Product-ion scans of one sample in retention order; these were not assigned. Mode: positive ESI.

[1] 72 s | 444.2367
215.139/100
230.111/57
184.100/28
185.092/23
140.077/19
157.097/17
231.121/15
213.080/13
185.165/13
199.105/12
284.032/12
150.059/11
169.143/11
131.072/10
244.130/10
166.098/10
248.103/10
202.111/10
229.110/9
378.107/9
87.055/9
195.078/9
147.068/8
200.141/8
227.098/8
211.108/8
279.027/8
224.073/7
324.262/7
283.141/7
329.113/7
282.138/6
293.132/5

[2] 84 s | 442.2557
230.113/100
244.129/17
213.089/13
183.150/12
130.050/10
215.140/9
369.187/8
200.132/8
184.109/8
394.152/8
70.064/7
405.071/7
185.087/7
186.173/6
212.110/6
230.947/6
245.146/6
298.191/6
188.074/6
233.073/6
312.097/6
214.129/5
172.116/5
326.194/5
377.141/5

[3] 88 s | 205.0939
146.058/100
118.064/84
143.072/55
144.079/41
115.055/34
142.062/34
170.061/25
188.071/21
160.080/18
132.081/17
159.093/16
116.065/13
117.065/13
119.064/9
92.057/8
91.057/8
103.061/8
189.074/8
127.053/7
172.032/6
138.958/6
145.073/6
134.066/6
128.068/5
147.045/5
176.983/5
171.063/5

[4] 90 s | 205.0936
118.064/100
146.061/75
130.067/50
143.074/46
159.091/32
144.079/30
142.062/25
170.062/25
115.054/23
188.069/16
132.078/16
117.059/14
147.058/12
116.063/11
119.069/11
103.054/10
171.063/10
123.033/9
127.053/9
163.105/8
131.072/8
160.080/7
133.093/7
158.073/7
162.057/7
91.052/6
109.066/6
189.080/6
75.900/5
145.080/5
139.997/5
162.178/4

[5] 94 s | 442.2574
230.111/100
185.165/22
244.125/21
213.079/20
231.114/12
130.052/12
215.140/11
214.092/10
181.103/9
196.104/8
197.131/8
396.217/8
125.071/7
366.095/7
86.096/7
331.221/7
183.107/6
177.068/6
230.273/4

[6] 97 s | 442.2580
230.113/100
244.129/28
215.135/18
185.160/15
213.093/14
147.073/10
70.062/10
312.149/10
208.956/9
229.158/9
314.139/9
173.121/8
214.166/8
233.063/8
133.057/8
231.107/7
184.117/7
249.104/7
227.107/6
201.125/6
263.067/6
206.068/6
293.073/6
86.097/6
245.146/6
96.079/5
229.071/5
269.139/5
153.025/5
347.174/5

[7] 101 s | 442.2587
230.113/100
185.163/15
213.087/11
86.094/10
133.058/9
70.065/8
244.127/8
231.116/7
214.089/6
232.120/4
186.158/3
147.073/3
153.073/3
233.067/3
87.090/2
144.130/2
332.154/2
311.174/2
328.154/2
336.134/2
152.057/2
195.078/2
212.105/2
379.199/2
400.325/2
183.150/2
307.665/2
324.114/2
197.127/2
167.160/2
199.078/2
201.138/2
266.146/2
116.044/2
296.147/2
215.142/1

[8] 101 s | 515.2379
302.136/100
155.077/28
186.123/25
215.137/12
193.098/12
449.201/12
308.161/11
156.076/10
175.131/10
205.080/10
256.110/10
292.070/10
433.189/10
86.100/9
253.122/9
127.092/9
425.213/9
231.160/8
284.129/7
187.143/7
207.135/7
282.134/7
403.226/7
439.153/7
229.125/7
249.174/6
254.099/6
270.196/6
303.131/6
304.131/6
157.105/6
203.100/6
252.141/6
169.098/5

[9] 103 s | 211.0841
211.085/100
168.067/81
183.089/40
196.061/35
169.073/12
197.063/12
184.094/10
182.082/6
156.073/5
142.049/5
193.071/4
118.055/4
117.056/4
140.050/4
143.063/4
144.069/4
181.077/4
154.071/4
120.069/4
179.069/4
204.046/3
171.105/3
195.060/3
70.064/3
141.063/3
175.063/3
110.061/2

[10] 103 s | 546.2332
332.144/100
235.089/69
215.136/42
187.106/35
333.147/29
230.116/22
216.139/18
245.073/17
331.166/13
185.085/12
228.059/12
189.106/11
359.224/11
158.113/10
157.095/10
316.188/10
452.191/10
270.131/10
365.131/10
449.187/10
195.077/9
285.139/9
139.086/8
257.094/8
229.129/8
236.089/8
265.118/8
266.115/8
282.112/8
418.249/7
510.249/7
527.278/7
153.104/7
309.165/7
336.146/7
70.064/7

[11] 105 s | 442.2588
230.113/100
244.129/40
213.091/18
147.078/16
185.163/15
173.125/13
227.100/9
70.067/6
229.158/5
233.065/5
245.133/5
86.092/5
169.135/5
212.102/5
133.061/4
215.137/4
231.107/3
130.050/3
329.179/3
326.195/3
198.126/3
264.130/2
184.108/2
185.090/2
307.099/2
197.131/2
181.094/2
155.114/2
339.202/2
327.176/2
327.888/2
439.152/2
195.087/2
103.067/2
219.096/2
81.043/2

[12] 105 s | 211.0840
211.085/100
168.066/69
196.061/63
183.093/42
197.068/20
169.074/16
184.091/7
167.058/6
179.055/6
182.077/5
181.072/5
146.042/4
110.067/4
126.042/3
89.034/3
145.081/3
166.041/3
152.080/3
99.063/3
129.065/3
193.075/2
131.057/2
185.122/2
138.129/2
192.068/2
155.067/2
134.095/2
154.076/2
195.963/2
141.063/2
167.999/1

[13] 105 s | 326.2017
213.123/100
215.133/18
116.072/10
229.159/10
214.126/9
149.038/8
87.096/8
172.044/7
235.111/7
272.169/7
185.165/6
121.083/6
151.045/6
237.030/6
98.063/6
222.092/5
86.088/5
230.114/5
244.169/5
306.168/5
183.143/5
190.028/5
290.144/5
167.151/4
197.122/4

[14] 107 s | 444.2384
230.111/100
244.128/82
147.075/34
213.088/26
185.162/22
173.125/18
86.093/17
227.102/15
231.115/12
245.128/11
228.100/7
70.066/6
87.055/5
133.069/5
74.057/4
197.125/4
127.039/4
278.101/4
353.664/4
215.125/4
201.121/4
128.107/4
214.092/4
186.169/3
226.118/3
115.080/3
158.097/3
166.090/3
72.079/3
174.128/3
431.664/3
225.114/3
237.011/3
261.106/3
170.065/3
299.136/3

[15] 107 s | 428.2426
244.128/100
147.074/31
245.135/21
227.102/17
130.048/15
157.131/12
183.112/11
87.102/10
229.140/9
164.108/8
204.082/8
129.102/8
233.072/8
318.139/8
174.019/7
213.093/7
246.135/7
289.070/7
71.060/7
110.061/7
279.133/7
217.119/7
226.114/7
211.117/6
169.143/6
102.080/6
296.169/6
313.224/6
411.226/6
195.114/5
311.230/5
356.150/5
314.167/5

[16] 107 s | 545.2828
230.112/100
215.138/62
332.142/30
316.182/28
203.101/27
119.081/19
331.156/18
298.180/18
216.143/15
187.101/12
246.075/11
285.150/11
155.073/10
245.079/10
235.088/10
527.284/10
299.171/10
202.118/10
303.168/9
127.082/9
201.116/8
244.129/8
313.145/8
328.974/8
255.142/8
314.144/8
157.097/7
271.192/7
326.077/7
167.110/7
296.114/7
355.145/7
168.084/7
231.110/7
240.102/7
286.144/7

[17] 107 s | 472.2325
208.107/100
229.119/39
183.114/32
356.162/26
209.092/23
102.054/21
181.099/21
355.159/20
454.231/17
226.128/16
219.110/15
455.232/15
247.126/14
211.120/14
182.107/13
184.108/13
110.067/13
344.177/12
439.206/12
159.086/12
350.172/11
199.105/10
337.159/10
254.190/10
198.098/9
227.103/9
284.118/9
316.141/9
84.044/9
170.115/9
358.149/9
210.090/9
155.122/8
212.130/8
456.226/8
135.072/8

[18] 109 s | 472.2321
208.108/100
209.095/62
181.098/53
180.110/51
229.120/38
355.163/37
183.113/32
454.228/27
338.136/17
337.151/15
191.081/13
344.178/13
359.155/13
83.061/12
227.103/11
211.108/11
101.067/11
84.042/10
261.116/10
455.233/10
102.050/9
147.076/9
175.114/9
187.070/9
288.150/9
339.147/9
391.195/8
70.064/8
116.065/8
199.109/7
252.020/7
170.056/7
456.240/7
155.114/7
215.137/7
356.162/7

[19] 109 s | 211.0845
211.087/100
168.067/59
196.060/32
197.066/20
183.095/18
193.071/7
182.082/6
169.067/5
184.094/5
146.057/4
70.059/4
179.061/3
153.041/3
200.059/3
198.069/3
194.118/3
130.052/2
143.061/2
160.051/2
103.982/2

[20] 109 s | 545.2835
215.139/100
230.111/56
316.189/32
74.062/28
199.108/25
119.082/23
331.156/23
213.087/23
181.091/20
227.100/19
171.115/18
332.150/16
195.081/14
252.101/13
253.073/13
125.071/12
169.134/12
246.115/12
216.139/12
411.148/12
102.054/11
339.919/11
460.484/11
150.051/11
153.112/11
314.142/11
494.180/11
528.249/10
207.080/10
320.143/10
158.094/10
203.069/10
70.064/9
169.052/9
242.131/9
411.666/9

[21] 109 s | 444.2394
230.111/100
244.127/65
147.078/23
245.132/22
227.102/21
185.163/14
173.133/14
213.089/13
233.062/9
130.049/9
231.114/8
169.131/8
228.059/8
171.114/7
86.094/6
174.128/6
70.075/5
133.054/5
195.078/5
197.131/5
264.060/5
181.094/5
267.177/5
199.114/5
120.082/4
326.163/4
213.161/4
232.120/4
234.058/4
131.057/4
143.114/4
298.180/4
331.178/4
214.122/4
229.113/4
357.209/4

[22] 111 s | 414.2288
244.128/100
147.075/77
213.124/30
143.117/26
245.128/21
227.101/15
86.098/14
70.063/12
130.047/10
203.098/6
214.113/3
300.175/3
171.150/3
115.084/3
201.116/3
172.136/3
188.100/3
349.147/3
133.057/2
189.115/2
243.120/2
284.124/2
98.063/2
222.102/2
229.145/2
183.153/2
72.079/2
199.132/2
226.119/2
247.106/2
256.134/2
158.089/2
235.082/2
250.101/2
269.118/2
283.141/2

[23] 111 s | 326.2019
213.121/100
116.067/24
214.124/13
86.094/12
183.147/12
70.060/8
190.031/7
120.047/7
123.090/7
184.108/6
257.125/6
103.054/5
225.085/5
252.151/5
98.057/5
156.068/5
178.045/5
225.018/5
152.073/4
155.114/4
98.101/4
229.146/4
262.044/4
211.071/3
208.099/3

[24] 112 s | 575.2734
428.211/100
245.128/50
331.162/47
217.129/46
332.162/18
244.124/14
216.104/12
227.118/11
429.214/10
323.173/10
231.099/9
235.082/9
226.115/8
213.122/8
298.136/8
380.130/7
120.077/7
150.059/7
181.111/7
234.124/7
341.178/7
471.740/7
410.199/7
136.044/7
284.150/7
430.209/6
202.138/6
229.110/6
306.157/6
314.138/6
529.344/6
86.094/6
153.072/6
197.131/6
217.013/6
238.121/6

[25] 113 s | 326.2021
213.123/100
190.030/22
86.094/20
70.065/18
214.121/16
183.147/14
215.141/13
229.147/12
120.082/11
166.082/8
153.096/8
185.183/7
209.101/7
259.092/7
208.091/6
140.005/6
90.969/6
214.997/5
308.157/5
322.177/5
165.049/5
256.043/5
143.114/5
144.062/5
197.060/5
139.094/5
172.044/5
272.138/5
284.096/5
289.103/5
164.124/4
192.063/4
116.070/4

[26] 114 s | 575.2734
428.212/100
245.127/90
331.168/73
217.132/43
218.137/37
234.101/31
120.080/30
226.117/28
197.122/21
244.124/20
216.097/19
187.113/19
278.154/18
575.282/16
286.098/16
313.168/16
229.158/15
429.225/15
129.095/14
360.138/14
501.062/14
227.173/14
252.131/14
199.118/13
247.116/13
315.157/13
332.156/13
403.047/12
359.194/12
411.188/12
168.101/12
203.100/12
213.095/12
229.091/12
305.143/12
320.132/12

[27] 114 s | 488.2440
229.154/100
244.127/77
341.183/40
245.131/25
182.045/24
147.078/21
217.135/19
342.172/18
227.100/16
120.082/12
263.066/10
70.066/10
86.100/10
230.147/9
126.049/8
98.063/7
129.066/7
216.139/7
218.139/7
277.102/7
437.658/7
233.131/7
373.153/7
101.026/7
138.066/7
171.957/7
278.303/7
178.050/6
245.063/6
262.137/6
109.047/6
204.092/6
215.137/6
246.077/6
292.124/6
171.101/6

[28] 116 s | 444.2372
244.130/100
230.112/60
173.121/23
261.127/22
147.080/20
197.122/19
245.114/18
246.115/17
235.120/16
329.122/13
70.064/13
130.051/13
292.048/13
288.995/12
299.127/12
213.090/12
185.131/12
204.083/12
282.102/12
186.124/11
169.152/11
193.125/11
316.040/11
317.154/11
344.175/11
241.131/10
148.071/10
178.070/10
201.112/10
226.119/10
227.093/10
86.094/10
212.118/10
312.158/10
157.097/9
196.041/9

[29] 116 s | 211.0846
211.087/100
168.067/67
197.070/28
196.063/25
183.090/20
169.069/13
154.068/8
90.902/6
129.073/5
174.988/5
201.038/5
181.068/4
155.138/4
184.098/4
156.084/3
166.139/3
192.072/3
163.097/3
182.082/3
110.051/3
185.113/3
185.053/3
150.091/3

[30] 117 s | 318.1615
300.170/100
227.118/42
244.166/30
147.109/20
255.109/19
84.080/16
153.101/16
125.073/14
301.166/13
154.107/10
181.100/10
120.080/9
228.117/9
155.082/9
186.094/9
254.135/7
256.114/7
129.094/7
226.125/7
131.050/6
185.104/6
70.065/6
188.065/6
220.045/6
130.057/6
135.109/5
176.072/5
158.074/5
85.050/5
126.013/5
148.121/5
151.053/5
164.096/5
205.058/5
217.020/5
111.059/5

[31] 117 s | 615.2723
247.111/100
129.102/32
351.158/15
369.172/14
615.279/12
240.135/11
376.154/9
150.057/9
249.115/9
358.138/8
286.133/8
357.209/8
181.095/7
368.146/6
70.067/6
209.093/6
229.155/6
222.120/5
466.218/5
323.163/5
293.160/5
248.105/5
156.108/4
213.093/4
86.100/4
326.182/4
394.240/4
258.109/3
574.605/3
388.163/3
254.159/3
360.143/3
370.178/3
438.229/3
212.100/3
139.079/3

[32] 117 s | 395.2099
155.091/100
266.126/76
217.118/53
363.186/49
249.095/34
110.070/30
211.145/21
314.175/20
244.159/19
345.158/19
235.121/19
221.094/18
346.149/15
220.121/14
233.043/13
327.159/13
248.109/12
111.069/11
123.058/11
294.171/11
156.096/11
339.208/11
267.121/11
181.095/10
251.104/10
268.105/10
104.053/10
171.890/9
180.117/9
240.152/9
150.059/9
86.094/8
160.083/8
182.082/8
212.174/8
214.054/8

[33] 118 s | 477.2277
229.150/100
214.052/58
151.060/49
150.054/47
157.096/44
168.065/29
249.085/27
158.099/17
239.135/16
251.090/15
185.095/15
153.096/14
242.101/13
237.122/12
230.156/12
246.077/12
159.105/11
171.080/11
231.072/10
244.153/10
286.163/10
379.223/10
199.096/9
317.111/9
461.216/9
247.046/9
277.103/9
263.087/9
201.123/9
216.097/9
282.139/9
328.685/9
217.112/8
222.121/8
318.219/8
390.099/8

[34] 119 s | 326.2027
213.122/100
116.071/18
86.095/17
70.066/13
185.165/12
183.150/12
229.154/10
98.058/7
214.126/6
322.169/5
215.140/4
190.032/4
146.029/4
211.146/4
172.044/3
174.048/3
85.009/3
129.063/3
135.086/3
269.108/3
321.205/3
144.038/3
147.037/3
149.069/3
181.102/3
306.135/3
148.083/2
165.097/2
130.991/2
250.091/2
132.044/2
193.071/2
319.053/2
157.097/2
194.127/2
167.160/2

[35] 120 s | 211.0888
168.066/100
197.070/61
196.062/60
183.093/50
184.093/25
154.075/16
155.082/15
152.049/12
169.071/12
108.037/12
141.055/8
194.091/8
192.063/8
120.047/8
155.146/8
114.096/7
182.073/7
138.129/6
179.067/6
139.139/6
143.076/6
128.046/5
137.019/5
140.050/5
198.067/5
153.051/5
168.163/5
181.072/4

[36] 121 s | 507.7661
217.117/100
314.169/52
363.176/30
266.122/25
474.212/24
237.114/18
328.175/17
155.092/17
191.080/16
208.107/14
345.167/13
346.149/13
235.118/12
446.215/11
110.071/11
218.124/10
473.229/10
476.245/9
181.096/8
475.214/8
491.235/8
267.126/8
207.121/8
226.117/7
327.155/7
249.096/7
209.090/7
195.110/7
302.165/6
300.147/6
328.682/6
246.118/5
315.169/5
263.133/5
447.219/5
180.110/4

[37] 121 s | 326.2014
213.121/100
183.148/98
229.154/49
215.132/26
116.069/22
184.154/21
214.123/17
181.089/15
276.170/14
172.044/13
70.069/13
86.095/12
211.140/12
72.074/10
237.071/9
84.042/9
146.022/9
173.045/9
132.059/9
185.096/9
190.027/9
136.111/8
166.131/8
218.187/8
198.108/8
185.162/8
98.057/7
296.169/7
225.114/7
87.108/7
101.026/6
163.048/6
205.058/6
208.114/6
289.104/6
135.999/6

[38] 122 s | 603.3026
244.129/100
245.129/17
147.074/16
169.130/13
197.127/10
603.309/10
360.196/10
136.074/9
504.242/8
261.132/7
407.179/6
227.102/6
233.127/4
342.186/4
229.115/4
426.187/4
215.143/4
287.142/3
361.193/3
247.152/3
458.271/3
130.052/3
149.077/3
374.123/3
203.091/3
452.111/3
217.112/3
486.207/3
441.239/3
170.135/3
171.022/3
198.135/3
223.158/3
246.135/2
269.139/2
346.102/2

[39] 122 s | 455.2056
215.135/100
216.143/16
84.044/15
102.054/11
195.070/11
168.084/10
338.136/10
313.112/9
255.106/8
259.718/6
211.145/6
244.113/6
104.040/5
309.087/5
130.045/5
196.080/5
197.126/5
204.083/5
242.142/5
241.072/5
357.210/5
198.018/5
119.057/5
183.150/5
294.158/5
298.092/5
169.127/4
284.086/4
195.141/4
213.087/4
265.108/4
311.118/4
411.085/4
167.077/4
223.082/4
190.055/4

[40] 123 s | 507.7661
217.119/100
314.173/60
110.070/36
363.179/36
155.091/26
191.083/23
328.183/23
208.111/23
266.125/21
327.161/20
237.118/20
346.155/17
218.123/17
345.174/16
235.120/14
491.237/14
180.116/13
474.215/13
199.108/12
195.110/12
318.155/12
473.229/12
446.213/11
236.119/10
223.123/10
116.065/9
476.252/9
475.207/8
323.121/8
225.133/8
328.692/8
337.193/8
70.064/7
300.140/7
181.096/7
315.180/7

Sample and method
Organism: Pseudomonas aeruginosa
Mass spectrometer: microTOF LC
Strain: PA14
Genotype: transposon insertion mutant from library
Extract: ethyl acetate/methanol
Dataset: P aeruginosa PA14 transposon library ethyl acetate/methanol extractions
